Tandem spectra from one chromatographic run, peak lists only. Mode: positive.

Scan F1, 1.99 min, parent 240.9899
1. 84.9585(999)
2. 102.9707(255)
3. 120.9812(157)
4. 134.9805(41)
5. 136.0143(41)
6. 152.9900(123)
7. 162.9744(278)
8. 171.0968(41)
9. 179.0285(44)
10. 180.9855(409)
11. 186.1024(50)
12. 198.9959(172)
13. 232.1318(44)

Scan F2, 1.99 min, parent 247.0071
1. 90.9022(115)
2. 125.0017(276)
3. 140.9967(265)
4. 143.0124(456)
5. 143.9844(318)
6. 153.8927(178)
7. 159.0069(999)
8. 168.9171(292)
9. 168.9933(402)
10. 171.9046(231)
11. 171.9787(81)
12. 186.9299(501)
13. 187.0017(860)
14. 189.9155(161)

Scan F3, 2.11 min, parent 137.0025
1. 70.9829(44)
2. 76.9937(64)
3. 77.9888(220)
4. 86.0028(277)
5. 86.9914(640)
6. 87.9979(49)
7. 95.0089(796)
8. 95.9984(999)
9. 97.0064(49)
10. 104.0145(565)
11. 105.0060(69)
12. 116.0035(109)
13. 118.9479(53)
14. 125.0130(41)

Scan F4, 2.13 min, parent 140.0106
1. 79.0069(145)
2. 80.9915(325)
3. 88.9907(231)
4. 90.9786(150)
5. 97.0068(999)
6. 99.0023(830)
7. 109.9879(135)
8. 117.0152(217)
9. 118.0194(144)
10. 118.9942(207)
11. 122.9796(183)
12. 124.9638(500)
13. 124.9990(176)
14. 127.9734(120)

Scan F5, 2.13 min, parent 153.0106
1. 74.9279(91)
2. 78.9949(270)
3. 79.0208(94)
4. 97.0075(999)
5. 101.0142(91)
6. 104.9925(147)
7. 108.9907(179)
8. 110.0179(132)
9. 118.0168(125)
10. 123.0074(237)
11. 140.9783(110)
12. 141.0155(157)
13. 141.9823(77)
14. 142.9960(155)

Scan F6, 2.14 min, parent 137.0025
1. 76.9968(84)
2. 77.9874(247)
3. 86.0030(314)
4. 86.9916(871)
5. 95.0091(999)
6. 95.9985(519)
7. 97.0026(73)
8. 104.0154(598)
9. 105.0055(55)
10. 105.0212(57)
11. 116.0089(84)
12. 125.0127(63)

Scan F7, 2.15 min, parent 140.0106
1. 76.9635(258)
2. 78.9960(152)
3. 80.9922(238)
4. 97.0076(999)
5. 99.0043(920)
6. 101.9905(132)
7. 110.0086(91)
8. 124.9676(492)
9. 124.9961(280)
10. 125.9555(96)
11. 126.9829(132)
12. 131.9959(99)
13. 132.9677(112)
14. 137.9425(94)

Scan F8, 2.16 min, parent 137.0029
1. 70.9585(41)
2. 77.0033(105)
3. 77.9881(455)
4. 78.0146(64)
5. 86.0029(336)
6. 86.9927(777)
7. 95.0093(999)
8. 95.9986(884)
9. 97.0033(44)
10. 99.0017(59)
11. 102.9519(88)
12. 104.0150(860)
13. 116.0088(299)
14. 118.0007(41)

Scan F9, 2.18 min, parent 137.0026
1. 70.9574(43)
2. 77.9876(196)
3. 85.9753(48)
4. 86.0018(227)
5. 86.9931(787)
6. 87.0227(51)
7. 87.9968(52)
8. 95.0101(885)
9. 95.9990(999)
10. 104.0140(574)
11. 105.0049(47)
12. 116.0046(248)
13. 117.9975(43)
14. 125.0121(203)

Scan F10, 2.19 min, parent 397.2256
1. 124.1119(490)
2. 134.0965(93)
3. 138.1274(500)
4. 202.0843(125)
5. 250.1239(120)
6. 281.2013(999)
7. 282.2047(197)
8. 307.1094(114)
9. 310.1450(95)
10. 337.1563(281)
11. 337.1870(94)
12. 352.2039(108)
13. 367.2085(112)
14. 379.2071(183)

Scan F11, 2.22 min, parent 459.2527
1. 124.1127(81)
2. 138.1294(221)
3. 170.0950(24)
4. 281.2008(589)
5. 282.2050(106)
6. 441.2359(25)
7. 459.2505(999)

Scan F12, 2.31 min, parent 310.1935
1. 144.0798(51)
2. 169.0801(41)
3. 172.0766(49)
4. 208.1052(43)
5. 222.1202(95)
6. 235.1248(48)
7. 236.1355(118)
8. 237.1396(999)
9. 238.1445(202)
10. 264.1260(53)
11. 293.1656(127)
12. 294.1701(44)
13. 310.1926(747)

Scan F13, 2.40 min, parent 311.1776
1. 130.0657(71)
2. 146.0606(160)
3. 156.0809(42)
4. 164.1085(42)
5. 198.0908(40)
6. 212.1441(136)
7. 226.1227(67)
8. 240.1381(54)
9. 241.1699(411)
10. 242.1711(37)
11. 265.1352(77)
12. 283.1456(68)
13. 283.1804(205)
14. 311.1755(999)

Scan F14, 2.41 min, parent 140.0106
1. 78.9941(605)
2. 79.0168(220)
3. 80.9910(505)
4. 88.9930(149)
5. 97.0073(999)
6. 98.9998(478)
7. 101.0030(198)
8. 108.9971(239)
9. 109.9772(147)
10. 110.0097(169)
11. 116.0005(149)
12. 124.9650(453)
13. 125.9759(210)
14. 126.9975(246)

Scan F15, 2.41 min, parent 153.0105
1. 78.9956(434)
2. 90.9822(67)
3. 97.0069(999)
4. 101.0119(292)
5. 104.9952(79)
6. 108.9569(166)
7. 108.9893(262)
8. 109.0090(113)
9. 110.0209(125)
10. 118.0147(159)
11. 123.0081(243)
12. 140.9812(107)
13. 141.0175(346)
14. 141.9884(121)

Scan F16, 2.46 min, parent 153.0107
1. 88.9910(95)
2. 96.0857(111)
3. 97.0085(999)
4. 101.0156(110)
5. 104.9950(245)
6. 106.9796(133)
7. 108.9853(91)
8. 109.0102(193)
9. 110.0192(255)
10. 122.9698(104)
11. 123.0088(392)
12. 140.9804(280)
13. 141.0174(188)
14. 141.9897(152)

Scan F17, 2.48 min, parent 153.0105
1. 78.9916(172)
2. 90.9502(307)
3. 97.0075(999)
4. 101.0140(116)
5. 104.9867(129)
6. 105.9852(86)
7. 108.9906(172)
8. 110.0208(227)
9. 118.0193(166)
10. 120.0173(93)
11. 120.9884(107)
12. 122.9705(97)
13. 140.9792(356)
14. 141.0156(297)

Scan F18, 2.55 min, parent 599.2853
1. 70.0635(49)
2. 91.0540(295)
3. 113.0710(243)
4. 114.0556(133)
5. 115.0867(47)
6. 159.0771(706)
7. 160.0795(61)
8. 277.1181(999)
9. 278.1230(128)
10. 294.1448(250)
11. 295.1466(40)

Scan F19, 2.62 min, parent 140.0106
1. 78.9954(492)
2. 80.9899(164)
3. 88.9914(106)
4. 97.0064(900)
5. 99.0038(999)
6. 101.9932(246)
7. 109.0014(187)
8. 117.0125(134)
9. 122.9468(93)
10. 122.9866(144)
11. 124.9653(414)
12. 125.9735(244)
13. 127.9530(116)
14. 137.9542(105)

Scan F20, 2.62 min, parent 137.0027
1. 76.9970(51)
2. 77.9873(228)
3. 86.0021(258)
4. 86.9923(710)
5. 87.9256(44)
6. 87.9969(96)
7. 95.0087(999)
8. 95.9984(653)
9. 97.0048(73)
10. 99.0037(43)
11. 104.0144(410)
12. 116.0059(172)
13. 118.9480(60)
14. 125.0110(81)

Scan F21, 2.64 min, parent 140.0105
1. 78.9954(212)
2. 80.9934(197)
3. 88.9904(170)
4. 96.9837(127)
5. 97.0081(840)
6. 99.0033(999)
7. 107.0011(101)
8. 110.0097(171)
9. 118.9974(147)
10. 122.9666(119)
11. 122.9865(166)
12. 124.9668(185)
13. 125.0015(94)
14. 125.9706(90)

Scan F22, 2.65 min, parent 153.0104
1. 74.9303(135)
2. 85.9666(109)
3. 97.0074(999)
4. 101.0143(422)
5. 104.9966(256)
6. 109.0125(294)
7. 110.0211(345)
8. 122.9411(119)
9. 122.9685(137)
10. 123.0082(403)
11. 139.0040(118)
12. 140.9785(208)
13. 141.0146(228)
14. 141.9865(271)

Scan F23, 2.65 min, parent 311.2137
1. 76.9277(149)
2. 175.0797(119)
3. 190.9614(217)
4. 193.0845(148)
5. 206.0970(128)
6. 207.1054(164)
7. 208.1105(129)
8. 209.1191(137)
9. 217.1213(143)
10. 222.1279(270)
11. 236.1432(401)
12. 250.1544(176)
13. 279.1852(999)
14. 311.2131(794)

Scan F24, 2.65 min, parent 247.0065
1. 90.9037(126)
2. 124.9997(154)
3. 140.9977(125)
4. 143.0132(500)
5. 143.9846(347)
6. 153.8942(217)
7. 159.0080(999)
8. 168.9182(219)
9. 168.9909(353)
10. 171.9062(334)
11. 186.9284(523)
12. 187.0021(736)
13. 189.9150(167)
14. 232.0997(205)

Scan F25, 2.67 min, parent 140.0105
1. 78.9579(130)
2. 78.9865(179)
3. 80.9920(215)
4. 90.9841(253)
5. 97.0073(999)
6. 99.0025(975)
7. 108.9919(106)
8. 110.0095(240)
9. 110.1115(210)
10. 117.0124(229)
11. 122.9840(111)
12. 124.9656(951)
13. 125.9708(156)
14. 126.9757(88)

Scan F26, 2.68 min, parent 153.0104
1. 74.9316(118)
2. 78.9947(137)
3. 90.9459(118)
4. 97.0059(999)
5. 101.0161(202)
6. 106.9723(84)
7. 109.0140(96)
8. 110.0199(203)
9. 118.0150(128)
10. 120.9862(91)
11. 123.0080(288)
12. 140.9787(138)
13. 141.0167(367)
14. 142.9949(87)

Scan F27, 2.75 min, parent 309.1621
1. 74.9290(365)
2. 144.0799(74)
3. 152.9443(256)
4. 169.0881(71)
5. 170.9580(486)
6. 184.0784(87)
7. 188.9254(85)
8. 188.9674(475)
9. 224.1056(104)
10. 225.1359(72)
11. 230.9555(101)
12. 248.9715(218)
13. 281.1657(183)
14. 309.1616(999)

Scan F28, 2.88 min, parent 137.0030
1. 77.9879(447)
2. 81.9873(42)
3. 86.0025(373)
4. 86.9923(917)
5. 87.9274(50)
6. 95.0094(999)
7. 95.9987(950)
8. 97.0018(89)
9. 98.9870(71)
10. 99.0055(47)
11. 102.9513(46)
12. 104.0157(449)
13. 116.0056(346)
14. 125.0109(211)

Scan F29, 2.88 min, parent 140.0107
1. 80.9944(303)
2. 97.0067(999)
3. 99.0041(347)
4. 101.0042(149)
5. 110.0113(177)
6. 110.9869(101)
7. 113.0015(120)
8. 116.9980(119)
9. 118.0152(110)
10. 118.9988(228)
11. 120.9894(112)
12. 124.9644(230)
13. 124.9891(186)
14. 135.9501(112)

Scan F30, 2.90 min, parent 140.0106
1. 76.9636(134)
2. 77.0162(148)
3. 78.9944(276)
4. 90.9878(150)
5. 93.9805(149)
6. 97.0055(473)
7. 98.9717(145)
8. 99.0011(999)
9. 104.9588(133)
10. 106.9532(134)
11. 110.0101(276)
12. 119.0163(161)
13. 124.9659(397)
14. 125.9738(186)

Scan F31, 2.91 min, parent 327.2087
1. 124.1130(431)
2. 132.0819(181)
3. 133.0992(216)
4. 146.0648(364)
5. 148.1128(942)
6. 170.9138(299)
7. 173.8992(137)
8. 186.9297(191)
9. 188.9289(409)
10. 225.1130(135)
11. 248.9304(342)
12. 277.1667(243)
13. 295.1799(999)
14. 327.2057(320)

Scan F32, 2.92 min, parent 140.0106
1. 78.9941(131)
2. 88.9886(155)
3. 97.0071(999)
4. 99.0026(515)
5. 101.9937(112)
6. 104.0152(133)
7. 109.0101(109)
8. 110.0108(140)
9. 110.9874(137)
10. 117.0133(101)
11. 124.9645(259)
12. 125.0021(368)
13. 131.9951(109)
14. 140.0081(159)

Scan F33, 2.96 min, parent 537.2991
1. 341.0526(85)
2. 406.2718(44)
3. 451.2979(999)
4. 452.3020(546)
5. 453.3087(59)
6. 519.2881(269)
7. 520.2954(218)
8. 521.2806(77)
9. 537.2983(919)

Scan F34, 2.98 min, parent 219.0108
1. 98.9990(76)
2. 122.9842(94)
3. 134.9583(72)
4. 140.9982(154)
5. 143.9839(409)
6. 158.9538(59)
7. 159.0080(999)
8. 200.9973(67)
9. 211.1323(48)
10. 219.0109(117)

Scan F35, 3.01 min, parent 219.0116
1. 80.9945(52)
2. 97.0041(117)
3. 99.0032(42)
4. 120.0012(56)
5. 122.9914(42)
6. 125.9715(48)
7. 134.9577(109)
8. 140.9959(215)
9. 143.9826(319)
10. 145.9754(59)
11. 158.9525(108)
12. 159.0076(999)
13. 161.0013(71)
14. 219.0088(139)

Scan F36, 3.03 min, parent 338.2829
1. 74.0583(19)
2. 100.0760(20)
3. 101.9506(24)
4. 116.0697(103)
5. 119.9623(27)
6. 124.0956(21)
7. 125.1074(91)
8. 142.0863(76)
9. 153.1289(21)
10. 154.1333(49)
11. 156.0842(20)
12. 166.1315(50)
13. 226.1551(346)
14. 338.2799(999)

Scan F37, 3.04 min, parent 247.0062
1. 90.9034(168)
2. 108.9130(129)
3. 125.0004(269)
4. 140.9966(337)
5. 143.0133(743)
6. 143.9837(468)
7. 153.8944(370)
8. 159.0072(999)
9. 168.9169(343)
10. 168.9926(320)
11. 171.9062(610)
12. 186.9291(745)
13. 187.0026(956)
14. 189.9161(318)

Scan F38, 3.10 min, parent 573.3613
1. 110.0968(97)
2. 144.0817(66)
3. 170.0969(134)
4. 236.1428(45)
5. 253.1705(999)
6. 254.1746(157)
7. 573.3615(101)

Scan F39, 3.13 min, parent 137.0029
1. 77.9878(240)
2. 86.0013(209)
3. 86.9929(711)
4. 87.9948(75)
5. 95.0090(999)
6. 95.9996(745)
7. 97.0030(86)
8. 99.0092(69)
9. 104.0141(534)
10. 105.0056(92)
11. 116.0060(107)

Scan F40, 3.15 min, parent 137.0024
1. 76.9966(46)
2. 77.9861(95)
3. 86.0023(340)
4. 86.9916(774)
5. 88.0002(74)
6. 95.0091(999)
7. 95.9982(680)
8. 97.0015(59)
9. 99.0070(73)
10. 104.0155(441)
11. 116.0052(81)
12. 125.0123(53)

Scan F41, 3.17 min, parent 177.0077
1. 76.9965(139)
2. 77.9867(76)
3. 86.0037(258)
4. 86.9927(146)
5. 87.9935(91)
6. 95.0092(999)
7. 96.0069(422)
8. 97.0033(191)
9. 104.0144(530)
10. 105.0121(261)
11. 116.0068(194)
12. 117.0042(237)
13. 117.9993(66)
14. 146.0074(192)

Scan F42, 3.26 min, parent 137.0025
1. 76.9984(109)
2. 77.9866(430)
3. 78.9952(71)
4. 86.0036(427)
5. 86.9915(720)
6. 95.0089(999)
7. 95.9985(619)
8. 97.0074(56)
9. 104.0138(385)
10. 116.0061(156)
11. 125.0109(99)

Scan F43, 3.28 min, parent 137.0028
1. 76.9980(57)
2. 77.9875(323)
3. 86.0018(336)
4. 86.9920(824)
5. 87.1143(56)
6. 87.9274(58)
7. 87.9955(64)
8. 95.0097(999)
9. 95.9986(940)
10. 104.0153(235)
11. 116.0064(262)
12. 116.9971(50)
13. 120.9629(51)
14. 125.0128(169)

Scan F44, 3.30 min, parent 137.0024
1. 76.9966(65)
2. 77.9878(387)
3. 86.0027(254)
4. 86.9919(694)
5. 87.9133(57)
6. 87.9952(82)
7. 95.0094(821)
8. 95.9991(999)
9. 96.9992(69)
10. 104.0138(328)
11. 116.0069(191)
12. 117.0073(65)
13. 118.9457(88)
14. 125.0164(70)

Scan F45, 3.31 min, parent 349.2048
1. 83.0482(589)
2. 93.0686(428)
3. 119.0861(925)
4. 121.1029(414)
5. 133.1048(410)
6. 143.0905(207)
7. 145.1012(291)
8. 169.1033(366)
9. 171.1181(999)
10. 185.1366(240)
11. 189.1271(333)
12. 191.1830(234)
13. 249.1508(442)
14. 289.1145(194)

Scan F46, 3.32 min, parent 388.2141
1. 168.0956(61)
2. 170.9552(65)
3. 172.9545(90)
4. 173.1334(57)
5. 183.1174(76)
6. 184.0722(78)
7. 198.0933(208)
8. 199.1003(145)
9. 200.1049(72)
10. 213.1164(384)
11. 214.1205(116)
12. 228.1387(999)
13. 246.1481(56)
14. 388.2146(428)

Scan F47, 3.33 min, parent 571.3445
1. 119.0877(17)
2. 251.1551(19)
3. 280.1787(16)
4. 291.1871(189)
5. 292.1883(27)
6. 293.1661(59)
7. 294.1662(19)
8. 322.1916(125)
9. 323.1917(26)
10. 344.2065(22)
11. 513.2976(29)
12. 515.3124(18)
13. 543.3405(20)
14. 571.3448(999)

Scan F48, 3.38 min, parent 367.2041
1. 134.0962(115)
2. 154.0653(139)
3. 168.0832(196)
4. 170.0969(355)
5. 184.0749(201)
6. 196.0752(207)
7. 216.1021(138)
8. 242.0810(134)
9. 263.1195(140)
10. 279.1872(469)
11. 307.1763(320)
12. 335.1754(420)
13. 339.2023(187)
14. 367.2016(999)

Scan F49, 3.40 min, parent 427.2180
1. 79.0204(408)
2. 83.0481(281)
3. 119.0874(53)
4. 131.0865(65)
5. 133.1019(67)
6. 145.1031(50)
7. 159.0809(114)
8. 185.1299(72)
9. 213.1290(73)
10. 231.1388(150)
11. 249.1516(64)
12. 331.1909(61)
13. 349.2016(999)
14. 350.2059(232)

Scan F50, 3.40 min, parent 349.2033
1. 95.0096(501)
2. 129.0741(355)
3. 157.1017(405)
4. 175.0288(338)
5. 192.0809(440)
6. 210.9702(328)
7. 213.1307(315)
8. 223.1041(526)
9. 231.1380(907)
10. 281.1031(999)
11. 297.1007(377)
12. 299.1064(375)
13. 331.1920(325)
14. 341.1268(504)

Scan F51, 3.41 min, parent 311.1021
1. 74.9309(404)
2. 76.9258(365)
3. 152.9443(232)
4. 154.9412(899)
5. 157.9329(245)
6. 170.9542(332)
7. 172.9548(424)
8. 175.0240(200)
9. 175.9388(245)
10. 190.9617(361)
11. 193.9498(194)
12. 206.9752(202)
13. 208.9739(188)
14. 250.9657(999)

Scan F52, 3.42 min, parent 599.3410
1. 144.0816(16)
2. 156.0815(58)
3. 208.1138(15)
4. 210.1291(21)
5. 216.1019(78)
6. 236.1452(27)
7. 367.2161(33)
8. 369.2314(24)
9. 370.2385(13)
10. 384.2463(27)
11. 398.2590(22)
12. 567.3127(141)
13. 568.3165(68)
14. 599.3419(999)

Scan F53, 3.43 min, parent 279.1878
1. 168.0829(288)
2. 180.0825(487)
3. 181.0884(494)
4. 182.0950(376)
5. 206.0853(253)
6. 208.1124(999)
7. 209.1224(444)
8. 221.1115(463)
9. 225.1401(270)
10. 253.1681(651)
11. 254.1767(297)
12. 261.1384(254)
13. 275.1545(425)
14. 276.1604(415)

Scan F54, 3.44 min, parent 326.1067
1. 95.0858(240)
2. 119.0871(231)
3. 134.9792(424)
4. 157.0181(383)
5. 159.1187(194)
6. 170.9140(521)
7. 175.0308(324)
8. 189.0968(289)
9. 193.0385(999)
10. 229.1226(447)
11. 235.0349(521)
12. 241.0826(213)
13. 247.1310(264)
14. 253.0416(560)

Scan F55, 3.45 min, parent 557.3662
1. 110.0972(118)
2. 144.0814(60)
3. 170.0974(118)
4. 236.1441(69)
5. 253.1703(999)
6. 254.1746(198)
7. 557.3630(325)

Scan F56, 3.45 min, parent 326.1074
1. 95.0104(277)
2. 105.0682(227)
3. 125.0119(235)
4. 139.0083(390)
5. 152.9910(249)
6. 157.0181(544)
7. 175.0292(624)
8. 189.0891(250)
9. 193.0386(999)
10. 201.1279(202)
11. 229.1213(476)
12. 230.0668(253)
13. 235.0318(692)
14. 253.0430(457)

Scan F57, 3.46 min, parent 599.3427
1. 156.0808(176)
2. 216.0999(65)
3. 222.1258(37)
4. 233.1133(29)
5. 328.1956(31)
6. 367.2131(44)
7. 369.2420(30)
8. 398.2599(31)
9. 419.1808(28)
10. 479.1831(39)
11. 567.3113(165)
12. 568.3175(60)
13. 569.3093(35)
14. 599.3404(999)

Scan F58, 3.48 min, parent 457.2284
1. 79.0195(999)
2. 83.0471(398)
3. 121.0649(311)
4. 144.0636(145)
5. 161.0961(158)
6. 189.0931(223)
7. 214.1038(157)
8. 229.1203(906)
9. 230.1254(708)
10. 247.1335(158)
11. 329.1725(166)
12. 347.1838(579)
13. 379.2140(444)
14. 397.2339(267)

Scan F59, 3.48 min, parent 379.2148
1. 83.0467(278)
2. 131.0864(197)
3. 166.0757(100)
4. 174.0370(108)
5. 175.0377(123)
6. 186.1065(181)
7. 189.0890(112)
8. 224.0458(140)
9. 229.1230(999)
10. 230.1321(215)
11. 258.1347(108)
12. 260.1450(119)
13. 313.2202(114)
14. 329.1660(109)

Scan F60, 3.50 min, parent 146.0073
1. 77.9895(245)
2. 86.0039(360)
3. 86.9906(137)
4. 87.9287(140)
5. 92.9471(146)
6. 95.0115(999)
7. 107.9892(330)
8. 116.0052(454)
9. 117.9806(179)
10. 124.9886(120)
11. 125.0113(168)
12. 126.9790(183)
13. 134.9193(426)
14. 140.9298(160)

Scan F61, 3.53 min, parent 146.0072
1. 73.9376(344)
2. 78.9905(144)
3. 85.9606(144)
4. 85.9989(293)
5. 90.9473(459)
6. 95.0085(999)
7. 95.9967(557)
8. 102.9549(124)
9. 104.0127(373)
10. 105.9088(98)
11. 107.9910(167)
12. 116.0090(182)
13. 131.0536(108)
14. 134.9224(308)

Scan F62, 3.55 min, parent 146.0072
1. 70.9609(267)
2. 77.9884(387)
3. 86.0021(512)
4. 86.9921(638)
5. 90.9488(286)
6. 95.0089(999)
7. 96.0006(355)
8. 97.9977(255)
9. 104.0174(522)
10. 108.9576(471)
11. 116.0061(238)
12. 116.9091(352)
13. 117.9710(273)
14. 125.0108(244)

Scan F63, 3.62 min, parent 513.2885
1. 93.0712(493)
2. 119.0876(372)
3. 143.0856(678)
4. 145.1022(687)
5. 157.0977(684)
6. 159.1186(999)
7. 187.1126(361)
8. 247.1286(376)
9. 255.1348(311)
10. 289.1417(361)
11. 403.2719(292)
12. 421.2700(410)
13. 467.2814(882)
14. 513.2874(397)

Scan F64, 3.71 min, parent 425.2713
1. 105.0688(51)
2. 135.0809(83)
3. 163.1131(35)
4. 191.1073(306)
5. 192.1106(39)
6. 201.0952(48)
7. 207.1090(39)
8. 219.1020(768)
9. 220.1043(99)
10. 221.1057(35)
11. 407.2544(47)
12. 425.2694(999)

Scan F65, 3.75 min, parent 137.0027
1. 69.9851(45)
2. 71.0068(40)
3. 77.9865(328)
4. 78.9842(111)
5. 86.0031(161)
6. 86.9900(435)
7. 87.9852(48)
8. 90.9896(41)
9. 95.0086(999)
10. 96.0004(694)
11. 104.0132(412)
12. 105.0050(43)
13. 107.0036(59)
14. 116.0072(173)

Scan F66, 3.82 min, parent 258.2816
1. 101.9503(999)
2. 108.0197(102)
3. 119.9579(398)
4. 137.9698(527)
5. 145.9413(133)
6. 150.1405(131)
7. 152.9554(207)
8. 179.9651(274)
9. 197.9754(461)
10. 198.9783(118)
11. 205.2057(102)
12. 215.9845(484)
13. 228.1102(106)
14. 258.2808(760)

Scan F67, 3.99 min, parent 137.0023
1. 77.9885(114)
2. 86.0036(221)
3. 86.9923(550)
4. 87.9995(44)
5. 94.9341(67)
6. 95.0101(999)
7. 95.9980(542)
8. 97.0065(100)
9. 99.0006(50)
10. 104.0125(279)
11. 108.0108(87)
12. 116.0057(146)

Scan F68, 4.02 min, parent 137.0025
1. 77.9854(102)
2. 86.0018(140)
3. 86.9949(364)
4. 87.0796(112)
5. 87.9981(97)
6. 93.9555(81)
7. 95.0092(999)
8. 95.9989(443)
9. 97.0012(110)
10. 102.9510(82)
11. 104.0000(266)
12. 104.0163(561)
13. 108.0121(83)
14. 116.0055(412)

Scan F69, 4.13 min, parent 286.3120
1. 105.0033(55)
2. 117.0737(77)
3. 203.9471(52)
4. 268.2643(108)
5. 286.3141(999)

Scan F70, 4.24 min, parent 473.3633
1. 111.0446(473)
2. 119.0851(433)
3. 121.1019(409)
4. 123.1165(346)
5. 135.1168(999)
6. 145.1021(371)
7. 147.0813(433)
8. 147.1176(605)
9. 159.1166(394)
10. 161.1327(617)
11. 229.1590(611)
12. 247.1693(916)
13. 265.1796(758)
14. 455.3496(414)

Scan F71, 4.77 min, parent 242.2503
1. 123.1126(203)
2. 164.9763(126)
3. 168.9392(104)
4. 187.9425(107)
5. 189.1592(143)
6. 209.0975(91)
7. 242.2494(999)

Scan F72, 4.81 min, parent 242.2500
1. 70.0659(251)
2. 84.0786(147)
3. 85.0610(139)
4. 93.0706(75)
5. 115.9701(122)
6. 154.9675(50)
7. 156.9612(45)
8. 163.9611(137)
9. 181.9938(81)
10. 242.2487(999)

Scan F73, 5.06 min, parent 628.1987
1. 73.0447(232)
2. 91.0573(267)
3. 167.0561(208)
4. 223.0636(517)
5. 225.0431(992)
6. 226.0434(168)
7. 285.0090(600)
8. 286.0094(162)
9. 299.0623(999)
10. 300.0629(222)
11. 355.0694(868)
12. 356.0694(156)
13. 371.1036(419)
14. 429.0899(162)

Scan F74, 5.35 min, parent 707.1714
1. 107.9695(8)
2. 167.0562(9)
3. 225.0423(8)
4. 229.0479(7)
5. 299.0820(7)
6. 301.0606(12)
7. 302.0761(8)
8. 357.0777(16)
9. 358.0682(5)
10. 362.0258(7)
11. 371.1609(7)
12. 373.1135(11)
13. 707.1726(999)

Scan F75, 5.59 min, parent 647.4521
1. 117.0703(6)
2. 121.0644(9)
3. 208.1262(6)
4. 276.2881(6)
5. 291.2513(8)
6. 405.1888(22)
7. 406.1893(6)
8. 423.1961(36)
9. 517.3166(28)
10. 518.3340(8)
11. 535.2743(7)
12. 535.3267(101)
13. 536.3215(36)
14. 647.4539(999)

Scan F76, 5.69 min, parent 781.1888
1. 73.0491(18)
2. 118.1234(21)
3. 167.0596(19)
4. 184.8912(25)
5. 224.0704(18)
6. 286.0045(20)
7. 286.9988(18)
8. 299.0721(25)
9. 302.0590(19)
10. 360.0246(25)
11. 446.7330(21)
12. 629.6924(19)
13. 779.5128(19)
14. 781.1895(999)

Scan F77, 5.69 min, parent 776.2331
1. 73.0457(209)
2. 91.0568(339)
3. 167.0571(295)
4. 223.0619(527)
5. 225.0427(565)
6. 281.0519(232)
7. 285.0091(570)
8. 299.0625(999)
9. 300.0581(223)
10. 355.0684(908)
11. 356.0666(208)
12. 359.0287(537)
13. 371.1042(468)
14. 372.1042(309)

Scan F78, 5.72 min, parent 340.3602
1. 81.0693(42)
2. 88.0768(42)
3. 144.1358(52)
4. 169.0408(91)
5. 170.1902(31)
6. 172.9294(27)
7. 191.0024(37)
8. 200.1998(72)
9. 209.1014(29)
10. 263.1944(69)
11. 269.1690(68)
12. 282.3228(111)
13. 285.2999(36)
14. 340.3586(999)

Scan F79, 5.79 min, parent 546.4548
1. 282.3169(743)
2. 283.3208(106)
3. 298.3111(999)
4. 299.3140(167)
5. 322.3079(87)
6. 546.4536(644)

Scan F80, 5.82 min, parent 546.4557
1. 282.3158(921)
2. 283.3175(167)
3. 298.3112(241)
4. 299.3124(60)
5. 546.4545(999)

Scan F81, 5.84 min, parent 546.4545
1. 105.0700(33)
2. 119.0860(35)
3. 145.1009(34)
4. 159.1178(30)
5. 282.3159(731)
6. 283.3194(92)
7. 298.3110(157)
8. 299.3123(47)
9. 502.4654(44)
10. 546.4543(999)

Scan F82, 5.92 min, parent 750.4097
1. 331.1451(44)
2. 693.3522(153)
3. 694.3555(45)
4. 695.3545(56)
5. 709.3827(999)
6. 710.3875(364)
7. 711.3842(331)

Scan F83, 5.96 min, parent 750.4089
1. 693.3552(143)
2. 694.3552(57)
3. 695.3534(48)
4. 709.3840(999)
5. 710.3865(371)
6. 711.3827(322)

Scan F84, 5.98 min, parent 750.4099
1. 693.3522(132)
2. 694.3561(40)
3. 695.3545(50)
4. 709.3842(999)
5. 710.3885(360)
6. 711.3846(293)
7. 712.3875(41)

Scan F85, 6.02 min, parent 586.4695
1. 88.0351(146)
2. 98.0618(86)
3. 100.0397(307)
4. 102.0541(132)
5. 117.0727(86)
6. 142.0515(257)
7. 160.0615(204)
8. 178.0690(181)
9. 272.1810(95)
10. 302.1968(146)
11. 402.3180(124)
12. 414.3235(317)
13. 474.3467(275)
14. 586.4711(999)

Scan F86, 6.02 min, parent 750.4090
1. 693.3521(145)
2. 694.3571(46)
3. 695.3477(51)
4. 709.3848(999)
5. 710.3885(345)
6. 711.3834(320)

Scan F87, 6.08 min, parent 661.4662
1. 162.9999(11)
2. 202.9076(10)
3. 243.8912(8)
4. 307.0785(9)
5. 378.9569(10)
6. 437.2123(50)
7. 461.3634(15)
8. 479.3855(11)
9. 486.3006(10)
10. 549.3438(139)
11. 550.3482(35)
12. 565.9715(8)
13. 607.1299(8)
14. 661.4689(999)

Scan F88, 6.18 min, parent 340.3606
1. 81.0711(30)
2. 83.0835(29)
3. 84.0763(65)
4. 107.0879(43)
5. 140.9304(39)
6. 146.9113(18)
7. 184.9575(21)
8. 189.0046(28)
9. 190.9106(30)
10. 216.1129(21)
11. 231.9210(44)
12. 263.2040(22)
13. 308.1046(20)
14. 340.3592(999)

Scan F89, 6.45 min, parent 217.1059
1. 92.9073(135)
2. 94.9001(52)
3. 118.9672(66)
4. 155.0626(85)
5. 179.1120(128)
6. 183.0885(92)
7. 217.1064(999)

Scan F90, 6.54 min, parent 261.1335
1. 116.9677(35)
2. 122.9404(43)
3. 129.0680(35)
4. 152.9845(71)
5. 154.9453(79)
6. 170.9987(71)
7. 172.9897(32)
8. 176.0020(32)
9. 182.9272(69)
10. 194.0076(35)
11. 210.8851(34)
12. 228.0511(30)
13. 230.8788(40)
14. 261.1313(999)

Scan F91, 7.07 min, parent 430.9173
1. 90.9775(624)
2. 119.0868(96)
3. 154.9467(57)
4. 158.9648(981)
5. 226.9528(999)
6. 227.9593(58)
7. 275.0820(89)
8. 296.9606(67)
9. 311.2925(55)
10. 313.1583(60)
11. 362.9029(61)
12. 363.0085(63)
13. 371.1404(56)
14. 404.2356(152)

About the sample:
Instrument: Maxis II HD Bruker q-TOF
Run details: run type: standard
Title: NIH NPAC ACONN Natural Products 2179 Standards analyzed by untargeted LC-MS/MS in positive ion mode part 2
